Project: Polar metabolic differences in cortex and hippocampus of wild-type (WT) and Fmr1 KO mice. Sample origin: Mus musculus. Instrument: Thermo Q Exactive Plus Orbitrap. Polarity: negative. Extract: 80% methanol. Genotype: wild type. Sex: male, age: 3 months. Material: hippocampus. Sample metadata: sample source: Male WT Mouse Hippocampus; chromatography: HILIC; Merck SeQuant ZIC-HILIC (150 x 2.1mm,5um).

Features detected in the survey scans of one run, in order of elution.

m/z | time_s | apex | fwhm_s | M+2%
131.035 | 895 | 1.9e5 | 4 | -
91.029 | 895 | 1.6e5 | 12 | -
92.024 | 895 | 1.4e5 | 9 | -
177.077 | 895 | 7.8e4 | 7 | -
97.039 | 895 | 6.3e4 | 6 | -
198.078 | 895 | 6.2e4 | 15 | -
216.088 | 895 | 5.7e4 | 13 | -
166.061 | 895 | 5.2e4 | 9 | -
135.030 | 895 | 4.9e4 | 9 | -
143.107 | 896 | 3.6e5 | 20 | -
138.066 | 896 | 5.3e4 | 9 | -
96.968 | 898 | 5.8e5 | 9 | -
121.028 | 899 | 3.0e5 | 70 | -
78.958 | 901 | 4.9e5 | 7 | -
129.091 | 904 | 3.5e5 | 10 | -
91.029 | 905 | 1.1e5 | 10 | -
87.044 | 905 | 1.0e5 | 7 | -
128.034 | 911 | 5.8e5 | 16 | -
78.958 | 915 | 4.5e5 | 13 | -
117.927 | 915 | 2.4e5 | 41 | -
91.029 | 915 | 1.6e5 | 6 | -
94.992 | 917 | 2.2e5 | 72 | -
107.035 | 921 | 5.6e5 | 22 | -
132.056 | 921 | 3.1e5 | 23 | -
166.053 | 921 | 3.0e5 | 20 | -
121.040 | 921 | 2.8e5 | 94 | -
145.051 | 921 | 2.5e5 | 15 | -
123.044 | 921 | 1.7e5 | 91 | -
131.035 | 921 | 1.4e5 | 7 | -
107.024 | 921 | 1.1e5 | 20 | -
187.062 | 921 | 8.0e4 | 22 | -
149.046 | 921 | 8.0e4 | 22 | -
144.056 | 921 | 6.8e4 | 35 | -
119.024 | 921 | 6.6e4 | 20 | -
86.023 | 921 | 6.5e4 | 12 | -
93.008 | 921 | 6.3e4 | 7 | -
172.062 | 921 | 6.2e4 | 6 | -
146.035 | 921 | 6.2e4 | 23 | -
116.024 | 921 | 5.9e4 | 13 | -
190.073 | 921 | 5.5e4 | 16 | -
